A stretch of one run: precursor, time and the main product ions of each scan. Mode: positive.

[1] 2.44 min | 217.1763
mz,intensity
95.0529,82
117.9964,61
121.0572,86
127.1482,84
131.0435,81
132.0019,75
135.0762,88
138.1063,100
154.9972,30
175.9922,54
183.0542,89
194.9384,84
196.1126,79
197.0751,26
199.1055,79
200.9713,96
215.0800,86

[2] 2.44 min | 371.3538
mz,intensity
131.0685,100
133.0859,68
147.0651,55
157.0103,52
193.0317,88
228.0970,59
245.0401,68
249.0714,45
255.1214,46
258.8950,72
266.9706,39
277.2040,46
299.0802,54
314.0177,58
326.1708,39
327.1850,70
332.0619,51
337.1210,58
354.1773,45
362.7932,39
368.2025,54
369.2401,83

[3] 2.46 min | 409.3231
mz,intensity
102.0505,64
120.0740,52
123.1128,91
185.1276,55
196.1097,73
234.0312,55
247.1001,80
252.1236,75
275.9894,77
278.1622,100
279.1121,75
283.0418,82
283.1590,98
319.1689,80
323.1377,77
358.1427,86
369.2341,79
369.8920,64
382.9477,84
389.2227,73
391.1172,55
407.1967,55

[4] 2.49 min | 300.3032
mz,intensity
99.0417,68
116.0698,57
143.0891,78
144.0547,60
155.0691,66
158.1168,58
159.0640,62
189.2054,78
193.1423,65
194.1475,94
213.0253,95
216.1324,100
217.1311,66
225.1048,63
228.1602,63
244.9778,63
253.0154,65
254.1434,68
268.0772,63
285.1111,62
289.1605,75
298.1353,80

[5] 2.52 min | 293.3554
mz,intensity
116.0999,35
129.1010,30
131.0230,20
142.1173,36
144.1288,28
160.1312,100
162.0315,36
170.8330,36
175.0879,28
211.0712,39
212.9644,38
217.8501,14
224.2846,29
226.9176,45
230.7554,38
249.1249,32
270.9355,14
273.2167,65
277.0616,19
277.9334,37
291.1264,9
291.2179,33

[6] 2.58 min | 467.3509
mz,intensity
106.0509,59
114.0528,63
173.0769,54
181.0540,46
190.9529,55
235.1406,54
265.1401,56
281.1370,53
282.1220,56
284.1946,55
295.1565,58
299.0251,58
316.1191,46
341.1150,100
381.1470,46
383.2632,62
393.9596,74
399.3053,54
451.1953,55
459.7051,47
465.3023,56
465.4955,76

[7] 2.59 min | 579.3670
mz,intensity
172.8518,79
196.0652,62
198.9847,69
201.0559,71
221.0748,67
236.0293,64
236.0599,90
236.0996,76
267.1495,69
278.0754,71
283.1590,90
309.1007,72
336.1134,84
357.1380,100
404.0749,84
417.1259,81
441.1880,64
464.2556,76
481.2663,66
484.1997,81
501.2746,67
577.1317,64

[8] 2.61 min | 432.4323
mz,intensity
134.9605,31
203.1435,39
243.1312,28
253.1894,34
255.0482,23
271.0991,34
288.1394,39
303.1613,30
322.9981,27
326.1132,29
347.2945,25
371.1482,34
385.1117,38
389.2737,24
395.9881,36
397.0737,36
415.2496,100
416.2580,26
416.3418,50
417.2477,45
418.2726,26
430.1428,29

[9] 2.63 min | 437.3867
mz,intensity
129.1053,67
139.0290,64
154.0522,59
205.0508,67
213.1587,75
252.1455,64
265.0200,62
272.0827,100
286.0355,93
298.0794,67
300.1441,61
307.1096,72
308.3312,68
348.0586,58
382.8890,70
385.1505,55
390.2241,72
397.1925,91
403.8226,68
409.5043,72
414.8893,78
419.4737,88

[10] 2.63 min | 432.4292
mz,intensity
102.0484,25
130.8407,23
143.0009,22
174.9193,32
184.9921,29
186.9866,29
203.0895,25
249.0743,29
250.0739,34
265.1658,22
269.0944,28
303.0815,30
309.0024,27
309.1808,22
318.1776,28
327.1991,24
336.9746,27
414.1642,24
415.2546,100
416.2576,34
425.8511,32
430.1941,25

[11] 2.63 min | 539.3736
mz,intensity
146.0725,67
147.0746,83
151.0319,73
167.0723,62
200.9881,83
221.0509,66
230.8095,73
273.0748,84
277.0944,70
313.1048,81
323.1517,91
326.1849,66
328.9362,67
369.1344,70
427.1290,69
455.1123,75
480.4760,78
489.4940,81
508.6697,83
519.0165,72
520.4818,100
536.6295,73

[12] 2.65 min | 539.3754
mz,intensity
120.0783,84
175.0378,56
241.0723,69
247.1656,60
251.1261,60
259.9300,58
285.0034,56
297.1286,63
310.1053,77
311.1820,61
339.1002,63
343.9098,63
367.4124,53
380.0056,58
388.1006,66
410.0764,100
454.1713,58
480.4630,69
481.0827,56
498.4808,55
518.5363,61
523.2137,94

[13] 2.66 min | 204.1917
mz,intensity
102.0585,25
103.0984,37
115.0900,31
125.9193,31
132.0989,35
143.1035,23
145.9187,33
158.0892,25
158.1156,100
159.1243,41
159.2019,39
169.0844,30
186.1088,17
202.0587,22

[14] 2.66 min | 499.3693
mz,intensity
96.9635,44
119.0513,40
120.0783,39
123.9000,41
125.9729,35
136.0607,50
137.0563,100
137.0816,41
154.9525,41
181.0566,34
223.0524,34
231.1059,39
257.0859,34
271.0989,33
279.1419,35
281.1368,39
290.9632,35
299.1041,37
314.1268,40
413.2456,33
415.1124,33
448.9789,42

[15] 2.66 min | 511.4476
mz,intensity
120.0347,56
152.1368,60
167.0646,81
181.0554,81
185.0950,59
197.0191,100
219.0674,62
253.1324,65
267.1591,73
283.1354,65
287.1439,75
297.1081,54
299.1179,75
399.6511,81
409.0858,59
417.2964,57
444.3321,70
452.7349,98
468.0014,59
474.0298,79
493.1859,76
508.2661,56

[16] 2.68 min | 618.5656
mz,intensity
197.1700,67
229.0927,54
234.1316,70
239.1422,53
245.0837,57
271.1351,53
284.1810,54
287.1371,63
322.1368,59
397.2363,72
408.6594,72
413.2497,61
419.1601,66
426.2003,54
426.9236,54
505.0459,66
508.2661,53
514.2995,58
550.1782,72
575.0682,58
592.6746,100
615.6802,76

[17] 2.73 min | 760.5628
mz,intensity
132.0498,70
167.0645,71
177.1024,59
194.0614,64
196.0567,64
205.0861,88
257.0412,74
264.0750,70
265.0995,100
266.1128,70
278.0857,79
400.9209,62
419.1672,64
532.2137,85
578.5949,61
579.5957,86
605.8942,86
663.0003,61
696.5790,95
753.3688,68
755.3417,67
757.8758,61

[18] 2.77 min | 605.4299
mz,intensity
110.0300,100
140.0444,68
159.0788,79
168.0742,65
185.1219,68
232.1111,82
249.1057,67
267.1654,76
303.1852,100
310.0840,64
347.2052,85
369.0654,64
408.2086,76
432.7109,82
459.0051,62
486.5707,71
497.1838,62
515.1568,82
540.8644,70
546.4363,73
560.1826,71
602.2017,70

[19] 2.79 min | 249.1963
mz,intensity
97.0262,60
103.0499,55
111.0383,58
115.0494,93
115.9540,51
123.0421,57
128.0606,58
141.0646,98
154.0621,49
157.0625,52
158.0341,60
159.0764,57
170.0223,57
185.1247,51
187.0084,52
189.0877,100
190.0629,55
199.0800,66
206.0778,52
208.0219,49
216.0883,52
233.0701,49

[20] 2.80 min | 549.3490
mz,intensity
133.0257,78
219.0981,70
230.0845,72
249.1152,62
251.1060,80
266.0803,75
273.0781,66
296.0491,83
306.0574,72
307.1559,64
339.0305,66
365.9910,67
428.1536,58
445.1754,69
459.6578,69
505.2469,62
505.7972,58
526.0073,86
526.9935,100
529.1654,62
538.4749,75
546.2078,75

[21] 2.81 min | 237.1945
mz,intensity
104.0745,68
129.0646,60
136.0862,74
137.9659,43
141.0683,60
142.0721,60
144.8845,40
171.0721,51
174.0665,83
177.0495,57
188.9809,42
189.0930,48
190.9912,71
197.9782,82
211.9809,74
218.1113,45
219.0982,100
220.1053,55
224.0728,57
235.0519,52
235.0946,58
235.1556,72

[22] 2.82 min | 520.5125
mz,intensity
125.0811,37
141.8564,44
156.0840,36
177.1078,37
194.1556,43
198.9986,36
201.0897,46
219.0993,88
220.0994,35
232.7574,37
248.0360,39
251.9466,35
279.1142,35
287.0629,36
353.2107,39
403.1712,41
404.9230,36
450.4937,42
479.0902,37
503.3022,98
504.3154,100
505.2515,38

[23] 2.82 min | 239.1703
mz,intensity
126.9615,75
164.9776,79
180.1340,96
189.0821,56
190.0931,90
199.0014,87
199.0913,75
205.7752,21
219.0955,88
219.8485,100
223.0970,79

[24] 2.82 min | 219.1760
mz,intensity
111.0426,30
119.0014,38
128.0539,30
129.0692,31
130.0748,32
139.1065,21
146.0653,34
154.0720,29
156.9927,26
162.8327,21
170.0691,30
173.0741,14
174.0624,22
177.0813,25
177.9853,14
186.9268,36
187.0574,10
189.0869,34
207.0788,38
217.1000,100

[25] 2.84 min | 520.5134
mz,intensity
99.1347,46
133.0876,77
158.9734,44
174.0633,91
176.0262,50
189.0820,42
210.0615,44
219.1009,54
263.1413,49
266.9345,47
281.0465,45
281.1318,42
335.0887,42
346.1012,50
361.8534,57
371.2360,48
384.1786,56
404.1184,41
415.2702,48
450.7384,45
491.0932,55
503.3094,100

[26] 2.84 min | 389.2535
mz,intensity
78.1006,65
110.0738,83
128.0853,100
168.0045,62
180.9976,73
186.9811,58
207.1045,65
223.0909,68
223.1652,53
241.0443,61
244.0906,68
249.2470,77
255.1433,67
279.1251,80
279.1716,53
285.0670,83
299.1176,51
327.9192,53
345.9199,51
347.0866,70
351.2061,71
372.1452,89

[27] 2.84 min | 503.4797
mz,intensity
112.9905,56
123.0487,63
123.8977,60
129.0646,47
129.1075,68
133.0782,100
151.0416,53
226.0638,60
249.1088,44
254.0606,48
275.0676,59
275.1270,44
289.9761,55
309.1877,48
326.2315,44
331.1991,72
357.0962,72
410.9308,49
449.2316,45
471.2221,55
473.4622,81
501.1868,55

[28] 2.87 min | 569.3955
mz,intensity
120.0739,85
123.0354,67
237.1063,71
252.2118,78
258.0342,76
265.0718,60
284.1238,66
298.0003,72
303.1888,71
311.0905,76
316.1329,72
323.1404,66
341.0080,93
406.8631,93
425.0096,76
467.2654,74
517.5216,67
521.6626,72
525.6376,60
530.1636,72
540.5823,95
555.2862,100

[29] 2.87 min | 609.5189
mz,intensity
120.0772,25
149.0625,34
220.0298,29
233.0762,28
238.1185,25
281.0933,33
321.0804,30
323.1016,28
323.1445,25
343.1020,25
352.1017,29
353.1909,45
370.9869,30
475.2390,28
479.6694,33
545.1024,26
562.5871,26
566.1512,26
581.3932,27
585.1752,26
606.7095,43
607.2319,100

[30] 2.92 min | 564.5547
mz,intensity
130.0657,36
133.0818,36
137.0582,37
175.9762,37
253.9910,51
283.1588,36
286.8606,42
307.1537,57
329.2719,47
331.1630,42
347.0237,49
379.0480,42
386.1079,40
397.2443,38
415.0961,44
474.1900,45
500.0899,44
502.8704,57
527.1169,40
544.2899,40
547.3290,99
548.3231,100

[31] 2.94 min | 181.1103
mz,intensity
103.1428,19
118.8733,46
136.0700,35
141.9573,100
155.0689,35
159.9660,28
160.0591,29
175.9709,31

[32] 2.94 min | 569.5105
mz,intensity
155.0491,51
192.1121,43
221.0746,41
237.0114,44
249.1183,42
251.1197,43
257.1145,43
263.1188,61
267.0647,47
267.1152,57
267.1655,55
286.1096,100
288.0920,47
289.0519,45
307.1514,43
310.0246,43
341.1955,46
404.7388,56
418.0323,53
472.1168,43
520.2140,45
567.1814,41

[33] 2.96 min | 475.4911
mz,intensity
137.0559,59
161.0602,60
181.0432,63
181.0700,71
188.0575,53
212.0476,56
257.1178,68
269.0912,84
272.7166,51
279.1552,60
295.0332,52
335.0707,60
342.1960,51
367.8396,59
384.4207,100
406.6907,72
409.1059,51
413.8282,68
430.1158,51
447.1551,59
457.2975,52
458.3151,69

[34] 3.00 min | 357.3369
mz,intensity
98.9783,91
123.0443,88
123.1128,70
126.1695,84
153.0561,83
159.0659,100
171.0696,72
181.0459,75
185.1139,77
205.0052,70
216.1264,75
217.1280,84
223.0672,81
228.1149,64
235.0916,67
239.1083,77
247.0342,73
250.1597,67
285.1109,67
315.1609,80
333.0741,77
355.1650,67

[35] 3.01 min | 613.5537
mz,intensity
156.0641,67
229.1317,86
250.0393,70
265.1398,55
292.8941,53
350.1815,61
356.0780,53
358.0369,61
361.1612,65
395.2794,62
406.0808,67
493.6851,100
517.4808,85
546.2086,53
549.1049,53
555.0987,68
556.3088,61
582.8575,88
584.1793,59
597.2559,58
610.8903,92
611.3280,82

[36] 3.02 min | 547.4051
mz,intensity
137.0535,79
139.0196,100
166.9385,57
181.0458,66
193.0453,54
249.0366,66
253.1164,78
282.0916,56
343.1241,63
345.1025,53
386.1234,63
392.7792,56
427.7131,60
459.0223,79
472.8476,65
478.7286,72
481.7635,75
489.0934,62
515.8933,76
532.9115,68
533.1688,60
545.1942,60

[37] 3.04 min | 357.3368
mz,intensity
99.0395,43
123.1126,43
137.0511,40
145.0473,45
199.0068,42
202.1073,71
216.1240,45
223.0937,44
225.0177,44
225.0744,50
227.1749,42
249.0489,44
249.8031,46
250.1477,100
251.1541,59
278.0521,48
287.0827,44
291.1019,74
329.6797,54
342.1698,44
349.1765,50
355.1356,41

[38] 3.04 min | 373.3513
mz,intensity
78.9169,33
107.0777,43
133.1012,44
135.1113,41
137.0930,34
166.0807,35
166.1295,46
177.1578,41
193.0921,41
193.1668,39
209.1524,100
211.1687,76
212.1690,50
221.9183,31
267.1554,34
329.1199,41
331.1155,33
333.2588,33
340.1191,36
340.1888,52
345.1281,39
348.1622,41

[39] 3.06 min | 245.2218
mz,intensity
97.1026,52
110.9712,66
125.0932,99
134.9534,50
144.1262,67
145.0066,49
160.9843,56
171.0434,51
171.1001,65
171.9685,48
172.1094,44
185.1138,56
185.1625,44
189.1160,48
189.1266,67
192.1037,55
192.1395,40
214.0980,54
221.1041,80
221.1514,59
227.1298,100
228.1628,61

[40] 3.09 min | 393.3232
mz,intensity
119.0492,90
121.0637,86
205.1165,49
209.0824,100
244.9839,49
263.7552,58
285.1077,47
297.1287,98
308.1463,61
311.7755,66
332.0292,56
335.1838,51
337.0698,58
340.2849,61
345.0991,83
351.1804,47
363.1077,75
371.7241,83
372.0151,56
375.0840,58
382.1109,73
390.6844,71

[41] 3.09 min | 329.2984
mz,intensity
110.0635,40
127.0158,43
138.0010,50
181.0540,43
197.0555,46
199.0759,42
219.0814,68
220.0841,45
223.0746,52
229.0295,48
273.0158,40
281.1135,45
287.0394,50
291.1015,45
309.1153,57
310.0809,44
310.1825,43
311.1254,100
312.1312,58
314.2080,42
315.0939,52
321.1912,59

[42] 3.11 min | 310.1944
mz,intensity
89.1171,59
103.0479,49
110.9694,50
119.0861,62
145.0619,44
151.0393,46
167.0672,43
182.0540,64
190.0630,51
191.0821,100
210.1165,49
237.0973,46
265.0429,50
265.1109,50
277.0615,53
280.0736,60
281.0735,54
286.0694,51
291.1024,60
293.1233,68
294.1864,52
295.0710,45

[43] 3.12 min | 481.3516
mz,intensity
119.0427,28
137.0550,100
137.0723,48
167.0672,28
173.1344,29
213.2315,37
285.1174,30
297.1013,67
304.0766,28
309.1146,32
330.6818,31
335.0271,32
395.0582,31
401.1762,30
402.0774,29
421.1648,52
422.1761,33
430.0829,32
441.1476,50
449.9915,37
461.2379,35
479.2559,30

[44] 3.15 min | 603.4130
mz,intensity
102.8822,61
149.1450,64
163.1221,59
181.0479,70
185.0813,60
197.9669,75
209.0465,62
227.0620,89
230.0633,59
245.0676,57
265.1062,100
279.1084,62
304.9964,59
315.0158,59
393.1827,89
415.0755,71
415.1582,79
453.1240,79
478.0930,62
498.2091,61
559.1328,70
576.2803,66

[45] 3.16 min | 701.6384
mz,intensity
182.0565,58
204.1115,62
208.1136,51
255.0542,52
307.0955,55
325.1541,58
342.0044,68
387.1757,81
401.1159,52
403.0070,79
432.2143,73
453.1113,52
459.1457,58
528.7670,59
581.3210,66
640.6534,58
641.2025,56
666.7247,67
691.4781,55
699.2230,100
699.2998,64
699.6172,56

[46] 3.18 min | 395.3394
mz,intensity
147.0434,45
165.0952,35
177.1051,34
211.0838,28
212.0882,34
247.1751,35
257.1242,32
265.1351,29
268.1064,39
283.1121,25
285.0942,38
287.1608,37
299.3554,27
305.1566,28
341.2288,31
341.6847,36
343.3308,37
374.2289,26
377.2257,31
392.8307,41
393.1936,100
393.6830,31

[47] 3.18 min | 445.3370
mz,intensity
121.0331,57
121.0593,75
132.1093,97
284.1509,73
290.0780,57
295.7857,51
298.1208,54
301.2208,48
309.0376,46
312.1480,62
313.0135,71
316.1272,84
321.0307,100
336.7374,65
339.1296,63
384.2063,59
409.0698,68
409.1422,63
425.2233,57
443.1460,44
443.1753,54
443.2465,48

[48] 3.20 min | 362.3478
mz,intensity
124.0754,30
133.0842,55
149.0359,24
155.0931,41
159.0037,26
167.0698,27
177.1136,40
179.1234,24
199.1247,25
210.9972,26
212.1346,29
221.1358,100
243.1452,52
265.1613,25
267.0941,26
288.1868,24
305.1324,27
306.0890,26
307.0854,26
307.1481,24
328.1610,23
340.6961,25

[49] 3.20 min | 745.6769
mz,intensity
109.0637,75
167.1032,78
168.9603,67
186.8997,80
200.9995,62
219.1470,68
227.0554,80
241.0569,87
307.1586,63
317.1884,78
363.1722,88
367.1939,85
395.0147,100
453.1119,75
475.1180,73
537.1739,78
555.3430,63
561.9412,72
585.3876,85
665.5084,62
726.7867,67
743.5707,70

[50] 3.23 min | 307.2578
mz,intensity
128.9924,51
149.0529,67
151.0761,68
153.0144,19
157.0801,59
167.0441,100
173.0795,17
174.9773,54
181.0460,38
201.0898,63
203.1691,60
216.9816,78
247.1014,73
249.1060,73
260.0906,62
270.9682,71
290.1731,60
291.1467,46
305.1047,67
305.1621,75
305.2020,35

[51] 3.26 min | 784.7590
mz,intensity
177.0496,46
207.0961,54
293.0272,57
303.0817,50
307.1371,51
307.1563,64
308.1603,73
333.1614,49
347.1241,55
353.2305,48
360.0053,50
376.1329,68
409.1263,85
450.0042,67
459.1293,55
500.2148,55
660.1041,56
744.5423,71
767.4675,100
775.7393,48
781.1799,51
782.4094,51

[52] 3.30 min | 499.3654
mz,intensity
151.0515,45
185.0869,29
211.0607,33
223.0019,31
241.1433,37
253.0026,34
262.0709,34
302.2819,31
314.1127,29
314.2255,37
323.2913,28
342.0930,27
355.1139,37
376.9243,30
378.2543,28
399.1301,31
428.2237,31
435.1941,36
436.2075,37
497.1710,100
497.2311,33
497.2566,28

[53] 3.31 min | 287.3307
mz,intensity
107.0491,35
111.0761,33
117.0838,34
121.0571,29
129.0895,39
144.0976,26
165.0657,30
184.0488,36
184.1688,100
185.1166,46
185.1741,32
187.1663,42
209.1053,35
211.1040,29
222.0461,40
224.9643,26
230.0333,37
257.1210,29
271.0171,30
271.0695,36
285.1277,27
285.2836,32

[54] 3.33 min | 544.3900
mz,intensity
109.9361,15
128.9855,15
139.0431,17
140.0671,16
153.0518,16
154.0570,16
181.0484,100
182.0517,21
185.0795,21
199.0544,38
241.1433,15
249.9261,15
343.0984,38
371.2323,15
444.2103,22
458.1531,15
470.1387,22
481.4928,16
482.1917,19
498.5047,19
534.2859,17
537.6348,20

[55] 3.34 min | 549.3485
mz,intensity
169.0300,75
217.0839,69
227.9315,71
255.0575,78
301.1515,66
321.1196,68
341.1954,68
344.6591,71
369.9375,71
398.7126,69
403.9704,69
438.2001,66
455.7540,100
465.1515,68
501.6617,69
504.1649,90
525.5463,90
526.4910,76
531.7454,83
539.9347,69
546.1899,71
547.2570,73

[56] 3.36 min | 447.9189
mz,intensity
118.0373,16
177.1102,22
206.1120,14
254.1385,14
255.1496,17
263.8325,13
295.8060,14
298.1696,15
304.1180,17
308.1704,14
320.1789,13
384.7249,13
391.1994,13
427.8242,14
436.7747,15
437.2730,21
439.2520,100
439.7514,52
440.2395,24
440.7697,13
445.2766,31
445.8052,16

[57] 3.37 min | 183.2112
mz,intensity
88.9423,7
97.9686,9
98.9782,6
100.0780,6
115.0450,7
121.0964,6
129.0803,4
133.1771,5
137.0814,8
139.9831,6
141.0469,3
141.9581,6
147.0818,7
148.8365,6
149.1255,5
155.0143,6
156.0068,7
156.1356,100
157.0848,3
157.1353,18
164.8599,8
169.1774,3

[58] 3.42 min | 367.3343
mz,intensity
121.0965,43
170.1105,35
193.0509,42
197.0749,49
198.1546,42
205.1248,45
208.0907,37
249.0837,38
251.1252,100
257.0284,35
265.0815,30
282.0449,43
290.7289,36
291.1566,35
307.1409,32
308.1566,36
309.1629,92
337.0549,32
351.1540,30
365.1440,38
365.1903,99
365.2339,45

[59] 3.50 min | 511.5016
mz,intensity
102.0605,39
133.0877,40
191.1537,48
207.1362,40
220.9180,37
240.1465,37
298.1724,39
317.7096,38
333.1505,42
341.1628,43
397.2484,41
473.1294,52
495.3139,38
502.8129,41
503.3156,40
505.1802,44
505.2869,100
505.7842,84
506.1736,42
506.2896,39
508.9350,44
509.3031,56

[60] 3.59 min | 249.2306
mz,intensity
116.9547,100
135.0368,74
151.1078,87
164.0690,62
193.0454,98
207.0616,94
209.0592,98
219.1381,68
222.0876,36
226.0430,81
232.0688,89
233.1674,53
247.0311,70

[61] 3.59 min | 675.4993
mz,intensity
119.0296,20
137.0554,27
151.0357,100
152.0353,32
153.0512,29
182.0482,23
208.1454,29
231.0666,22
233.0823,27
239.0929,22
264.1139,20
271.0892,25
282.9379,22
299.1523,21
313.0450,23
313.0959,66
315.0868,21
328.0852,24
339.1222,21
370.1339,20
647.3445,30
649.1277,21

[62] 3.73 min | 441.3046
mz,intensity
102.0665,68
124.0794,85
133.0820,87
146.0845,46
155.0948,49
175.0982,66
177.1073,76
188.1038,87
190.1314,51
199.1261,50
221.1352,100
222.7908,47
229.1377,43
230.1539,51
231.1209,50
292.1181,44
365.1007,48
385.2676,44
393.2091,50
426.2658,44
437.2357,45
439.2804,53

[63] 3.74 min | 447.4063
mz,intensity
102.0645,41
133.0825,62
139.0290,24
144.0676,24
177.1105,69
188.1016,51
199.1232,65
221.1352,100
225.9352,25
232.1250,26
236.1371,27
243.1522,76
243.8047,26
250.8076,25
265.1611,56
276.1379,25
284.1540,27
293.1699,25
415.2581,30
440.0431,28
440.9326,25
445.1772,28

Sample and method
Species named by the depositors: Homo sapiens
Instrument: maXis
Preparation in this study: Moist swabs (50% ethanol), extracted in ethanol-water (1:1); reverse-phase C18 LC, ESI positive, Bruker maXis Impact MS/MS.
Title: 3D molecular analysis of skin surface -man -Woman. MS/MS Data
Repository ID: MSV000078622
